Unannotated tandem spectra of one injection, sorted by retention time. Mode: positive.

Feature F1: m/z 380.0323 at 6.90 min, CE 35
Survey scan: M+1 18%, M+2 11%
311.8990  999

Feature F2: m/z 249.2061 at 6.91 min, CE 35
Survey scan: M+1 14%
101.1100  49
115.0024  322
117.0837  129
133.0718  18
148.1643  85
170.1112  15
172.9850  999
175.0485  67
191.1295  12
203.1039  35
205.0833  28
213.1669  14
231.1043  295

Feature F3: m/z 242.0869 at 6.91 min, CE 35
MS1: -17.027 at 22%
98.9353  10
110.1200  34
138.1368  17
143.0174  22
152.1912  33
156.1044  105
156.9334  18
168.1038  20
171.1683  31
172.1630  32
176.0697  15
178.1117  25
179.1482  14
180.1238  70
184.9351  28
186.0525  21
186.9276  26
189.0599  92
198.0421  141
199.1842  21
200.9208  37
204.0681  49
207.0832  111
209.9908  262
212.8242  18
214.0722  38
220.8818  59
224.0870  999
225.0425  307
232.9735  23

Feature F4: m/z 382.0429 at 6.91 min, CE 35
236.0047  25
263.8913  17
313.9344  999
341.0472  14

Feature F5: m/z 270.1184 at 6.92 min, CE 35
91.0500  45
97.0337  70
122.9469  126
138.1001  36
141.1297  38
147.1320  55
149.0890  45
157.0918  49
168.0491  153
178.1606  82
182.0621  106
184.1536  52
186.1633  93
187.8951  60
199.0415  120
204.1108  264
205.0997  194
206.1499  308
209.1566  72
213.1379  119
214.0408  151
223.1412  52
224.0472  200
224.8371  94
225.8308  87
227.1103  119
228.8168  369
234.1276  52
239.9469  348
241.9642  999
243.1291  199
252.1788  191
252.8323  52
254.0692  372
256.1543  59
261.7569  102

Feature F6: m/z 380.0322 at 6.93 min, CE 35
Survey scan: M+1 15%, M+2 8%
309.9347  14
311.9041  999

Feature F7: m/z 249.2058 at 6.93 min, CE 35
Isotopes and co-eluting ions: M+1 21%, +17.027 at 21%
101.0800  64
117.0510  121
135.0795  12
170.1967  16
173.0215  999
175.1010  74
189.0185  11
193.1768  11
203.1276  36
205.0804  23
213.1051  10
220.8786  10
231.0930  267

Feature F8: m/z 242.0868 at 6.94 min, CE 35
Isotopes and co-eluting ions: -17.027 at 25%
81.0908  17
109.9767  60
116.0397  14
137.8770  12
144.1707  29
148.0217  16
154.2026  11
164.0550  11
175.9113  10
180.0634  105
188.7991  163
196.1195  37
196.9977  31
198.0941  156
200.1237  17
200.9342  48
204.2493  42
206.1865  103
207.0451  44
209.9044  175
212.8209  15
214.2363  28
216.0561  35
220.9232  18
224.0767  999
224.9522  462
232.9214  140

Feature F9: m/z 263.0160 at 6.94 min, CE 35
129.1446  35
130.1634  109
147.1438  128
148.1511  92
172.0356  25
174.0952  17
175.2072  13
181.8280  17
183.1195  11
185.1112  64
199.1555  53
202.1094  11
203.1621  21
206.1715  15
207.2295  11
209.2331  37
210.2021  25
217.1132  741
227.1062  326
228.0649  206
231.0450  33
233.0334  33
235.0331  34
245.0751  999
246.1069  35

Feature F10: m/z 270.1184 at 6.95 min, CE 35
130.0296  60
147.1749  67
155.9803  102
176.0848  60
181.0251  83
182.1930  201
185.1353  136
189.9681  55
204.0954  282
205.1746  87
206.0261  154
207.9672  130
213.1951  240
223.0275  92
224.0465  437
225.1298  89
226.2382  124
227.0930  156
228.2268  188
228.9835  841
233.0828  160
234.0613  110
234.8891  70
238.0016  86
239.0441  119
239.9397  354
241.0234  161
241.9545  999
246.9184  119
249.3113  92
251.1566  575
252.0416  710
253.0411  120
254.0857  258
255.0479  83
261.0075  52

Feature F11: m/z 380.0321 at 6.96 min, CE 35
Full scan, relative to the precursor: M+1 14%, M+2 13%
310.0017  20
311.3323  129
311.9576  999

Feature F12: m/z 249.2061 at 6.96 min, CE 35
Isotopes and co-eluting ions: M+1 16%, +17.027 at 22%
97.0692  14
101.0772  61
115.0052  354
117.0862  127
133.0084  11
148.1746  67
159.0774  23
170.1458  24
172.9698  999
175.0945  64
191.1026  15
193.1774  15
203.1404  19
204.8952  21
220.9660  13
231.1577  233
240.2211  12

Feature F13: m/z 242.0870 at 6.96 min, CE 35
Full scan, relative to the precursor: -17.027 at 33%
78.9803  11
85.0056  15
88.0184  17
107.0611  34
123.0758  49
150.1266  13
152.1544  26
164.1823  30
167.0086  33
168.0579  130
171.2085  27
176.0977  25
182.1323  16
182.9732  100
183.9828  80
189.0870  29
194.0972  29
195.8370  210
198.0180  143
199.1783  68
201.0566  105
207.0540  130
209.9209  534
214.0681  312
217.1592  34
219.1328  89
222.1429  40
223.8450  999
224.9469  303
227.0706  86
233.1550  80

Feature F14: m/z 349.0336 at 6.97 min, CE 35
162.1263  66
172.1503  65
176.9674  37
186.1135  55
208.9390  44
217.1212  82
228.0956  64
232.0522  381
234.8547  45
237.0734  228
240.8452  122
242.8980  427
245.1411  102
247.1039  65
257.1780  42
259.0424  125
261.1023  80
275.1065  202
277.0403  398
277.9922  48
289.1016  168
291.0737  65
295.2838  50
302.1492  241
302.9622  253
304.1388  102
306.2341  148
307.8186  52
313.1032  73
318.6729  111
320.8356  93
326.3714  91
331.2076  999
332.4082  39
333.9108  100
340.1732  259

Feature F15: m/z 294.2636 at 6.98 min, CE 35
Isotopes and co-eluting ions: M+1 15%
156.1642  11
160.0728  14
172.9463  19
189.1820  13
190.1613  12
199.0027  11
217.0726  31
221.8278  108
227.0458  16
230.2778  25
232.1155  28
240.9914  12
242.0122  14
247.8990  245
249.0643  999
249.9581  65
251.1318  29
251.9540  10
262.0193  30
263.0042  20
264.1588  76
266.2053  10
271.0577  32
276.0342  148
276.9305  16
278.2321  14
279.0114  63
280.1933  13
285.1452  84
285.8076  13

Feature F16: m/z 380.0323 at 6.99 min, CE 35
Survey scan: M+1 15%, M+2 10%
311.9763  999

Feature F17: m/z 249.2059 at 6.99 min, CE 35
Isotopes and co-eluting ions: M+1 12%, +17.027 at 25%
101.0692  42
114.9998  303
117.1107  105
148.0705  35
173.0417  999
175.0839  55
191.0052  13
203.2206  15
205.0368  34
207.9959  14
220.9923  15
231.1134  146

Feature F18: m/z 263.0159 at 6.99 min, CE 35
88.0695  19
102.0625  32
129.1252  25
130.1441  113
147.0912  94
148.1017  133
158.1445  12
172.1132  27
185.1704  21
199.1405  67
203.1247  29
205.0180  15
208.9184  11
210.0732  14
216.9913  636
219.0384  22
222.1390  13
227.1085  233
227.9902  276
234.0935  12
234.9757  11
245.1192  999
246.1823  13
248.0808  15

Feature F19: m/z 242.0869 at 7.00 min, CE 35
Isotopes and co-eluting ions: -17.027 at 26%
73.0217  20
102.1317  47
129.9400  59
140.9812  36
142.0654  116
154.0005  20
158.1996  177
163.1522  28
167.9780  178
170.2102  179
175.9973  50
177.0526  71
178.0461  32
180.1911  99
184.0910  51
186.1427  110
188.9227  45
191.0667  21
196.0528  65
198.1183  154
199.9988  83
200.9185  184
203.9770  315
207.1773  108
210.0635  999
210.8542  47
214.2121  588
214.9225  69
215.9577  78
219.0277  104
224.0706  889
224.9809  516
226.0525  60
227.0662  98
232.9684  888

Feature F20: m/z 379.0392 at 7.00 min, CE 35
309.9800  374
310.9758  999

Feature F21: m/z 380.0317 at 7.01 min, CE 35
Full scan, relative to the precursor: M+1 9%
310.0023  33
311.1354  157
311.9625  999

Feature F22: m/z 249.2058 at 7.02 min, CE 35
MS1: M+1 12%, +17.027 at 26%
101.0378  70
117.0873  160
148.0933  22
159.1511  11
173.0173  999
175.0413  80
193.0020  11
203.1820  18
205.0001  29
208.0562  33
214.1309  11
220.8047  14
230.9996  145
232.0976  10
240.1966  16

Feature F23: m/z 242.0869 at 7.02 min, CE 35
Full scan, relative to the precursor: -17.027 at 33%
70.9794  68
96.9983  61
116.0876  218
121.0431  89
123.9305  47
130.0134  171
135.1244  56
141.9962  54
144.0259  123
170.0635  63
176.0896  37
180.1100  190
184.0391  72
185.1917  125
186.0765  118
187.0615  42
194.0068  42
195.8786  469
198.0258  178
198.8298  80
200.2396  186
201.0794  443
203.8690  140
205.1567  89
206.2365  555
207.0288  520
209.9588  999
212.0700  258
214.2475  243
215.2656  47
221.2289  106
224.1142  706
225.1866  176
227.2230  44
228.1497  105
232.9844  922

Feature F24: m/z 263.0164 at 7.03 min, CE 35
102.1146  27
130.0287  111
148.1274  86
171.8767  29
184.9941  24
187.0646  11
199.2137  55
203.0820  31
210.0820  23
217.1342  567
227.0469  222
228.0302  194
233.1420  11
234.8093  16
245.0802  999
246.1516  22

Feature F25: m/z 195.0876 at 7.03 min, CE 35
89.0961  16
133.1737  16
138.0601  999
167.0726  19
177.0876  150

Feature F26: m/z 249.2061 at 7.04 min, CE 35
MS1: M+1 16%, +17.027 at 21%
115.0767  338
117.0822  147
133.0453  11
172.9679  999
174.1851  12
175.1448  71
191.1251  10
203.0939  26
205.1478  39
208.0142  35
213.1358  15
220.9711  14
230.9756  131

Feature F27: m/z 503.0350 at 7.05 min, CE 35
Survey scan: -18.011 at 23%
364.0729  11
365.0346  29
396.9740  33
467.0183  999
484.9394  355

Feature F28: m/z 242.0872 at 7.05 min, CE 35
83.9230  64
108.9967  110
115.0832  145
115.9819  129
121.0368  73
124.8728  87
139.1599  40
141.0533  43
144.0912  310
150.1434  84
152.8957  118
158.9764  365
163.9973  153
167.8767  103
168.8544  29
170.0603  250
171.1797  70
177.1379  70
179.7826  229
182.1230  107
183.1183  111
185.1700  537
196.0244  348
197.0757  47
197.9407  521
199.2142  147
200.0391  110
200.8879  67
206.9203  620
210.0827  736
214.1088  596
224.1060  749
224.9617  501
232.8866  999

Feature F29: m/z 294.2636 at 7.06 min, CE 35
136.9938  13
156.1282  12
171.0410  21
175.1506  10
187.1350  16
204.1116  27
205.9357  24
207.0587  22
213.1161  17
214.0540  20
215.9875  18
218.1174  13
221.9217  17
225.0874  14
230.0930  31
236.0846  19
246.0561  28
247.9330  67
249.1906  999
250.2078  24
258.1596  25
261.9747  43
263.1404  11
264.1121  21
265.8993  26
267.0685  15
276.0303  156
277.0461  68
278.9536  70
285.2652  45

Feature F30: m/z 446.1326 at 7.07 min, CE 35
152.0958  24
155.0687  61
173.1341  22
177.9928  353
204.9595  17
227.1890  19
229.9791  43
243.2543  47
245.2215  999
246.2638  62
256.2166  26
275.1788  156
276.2203  41
283.3042  17
284.1465  108
294.0113  42
295.2324  26
312.2601  29
317.0942  28
328.2780  38
340.8583  33
341.9499  239
342.9599  73
358.0354  52
370.0592  83
381.9291  64
388.0726  15
390.0497  29
402.8372  144
405.8685  85
410.0038  27
413.9964  29
415.9420  45
426.4116  89
428.3299  249
430.2540  194

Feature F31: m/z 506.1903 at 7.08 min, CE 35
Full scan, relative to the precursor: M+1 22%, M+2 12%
165.0845  54
171.0590  129
178.1172  343
208.0116  57
224.1866  156
262.1995  37
263.3232  38
276.0781  170
288.8994  57
300.0146  127
304.2293  152
336.1341  42
342.0895  37
343.8684  163
353.0952  291
353.9886  999
355.0139  71
369.2397  37
377.2466  39
380.0555  113
385.2032  160
388.1731  44
391.3774  94
408.0639  180
415.8920  320
433.4553  48
443.8656  35
452.4992  104
459.6621  45
461.3397  83
462.4141  31
471.2340  186
488.1400  521
489.2130  201
490.9186  147

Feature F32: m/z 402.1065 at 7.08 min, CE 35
135.8678  13
178.1574  100
190.1439  102
196.1191  205
206.1494  46
213.0661  57
218.2669  48
225.0778  20
230.2416  104
240.1033  394
246.1209  17
249.0136  16
249.9601  24
262.0581  23
270.2661  253
271.0599  17
280.0876  17
286.9621  95
288.0153  999
311.9550  18
314.9517  40
315.9656  52
327.0627  32
330.9535  31
342.0393  142
345.9042  39
356.1623  85
360.9066  72
361.8290  19
366.6596  256
383.0625  55
384.0876  261
385.0196  223
385.9600  102
387.0988  52
393.8404  127

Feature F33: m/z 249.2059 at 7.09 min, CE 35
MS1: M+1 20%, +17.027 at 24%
115.9961  33
117.0752  284
120.0983  135
136.0820  63
146.0423  48
148.1556  29
158.2082  19
158.8241  21
159.9986  90
173.0955  999
191.0897  29
193.2130  19
202.9669  202
205.0574  882
206.1738  277
207.2641  113
208.1242  174
212.7953  189
220.1441  170
221.0743  291
223.1626  180
230.2141  126
231.1884  366
232.1939  94
238.7788  140
240.8790  24
247.0932  15

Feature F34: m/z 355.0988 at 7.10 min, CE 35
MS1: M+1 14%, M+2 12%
178.0237  999

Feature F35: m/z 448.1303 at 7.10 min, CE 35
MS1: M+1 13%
158.8891  16
184.9314  121
187.1269  18
195.0841  94
230.2922  35
232.2185  34
236.1799  46
245.1646  19
256.2557  19
270.7237  311
274.1705  13
289.1234  28
316.2152  470
317.1434  999
319.1358  16
326.2068  53
344.1491  44
375.8822  26
377.1903  255
384.1393  25
385.3874  15
387.3214  78
389.3353  37
393.9650  45
401.9810  21
404.3743  20
412.1867  72
416.1681  28
428.2619  19
429.9305  355
430.7223  107
432.2554  62

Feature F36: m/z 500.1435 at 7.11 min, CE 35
178.1454  999
323.1898  139
338.1753  23
351.0885  12
369.2052  21
393.9974  56
409.9837  29
439.6956  12
441.9969  10
481.6757  39
482.3678  18

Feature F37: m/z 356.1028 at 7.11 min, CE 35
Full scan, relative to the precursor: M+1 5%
161.1501  15
177.9788  999
179.0551  940
193.0897  16
194.1728  30
267.1946  13
267.9797  33
338.0140  54
339.0168  14

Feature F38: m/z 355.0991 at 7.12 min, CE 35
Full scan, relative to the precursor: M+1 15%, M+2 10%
178.0759  999

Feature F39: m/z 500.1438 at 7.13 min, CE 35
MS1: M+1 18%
178.0879  999
245.2176  12
248.1458  11
304.0550  28
322.9523  285
323.9457  16
338.0785  66
351.2678  47
364.9010  13
369.2037  31
392.8567  15
394.0696  66
396.9267  13
409.2076  17
409.9423  55
411.1219  21
438.9586  12
442.0748  11
481.2523  32
482.2588  80

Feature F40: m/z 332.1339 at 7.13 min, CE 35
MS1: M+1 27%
136.0684  22
152.1441  67
170.1673  78
314.1473  999

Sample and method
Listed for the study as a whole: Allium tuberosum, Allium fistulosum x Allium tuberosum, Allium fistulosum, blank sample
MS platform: LTQ-FT (Thermo Fisher Scientific)
Sample: cultivar: Kinumidori; tissue: leaf; organism: Allium tuberosum
Dataset: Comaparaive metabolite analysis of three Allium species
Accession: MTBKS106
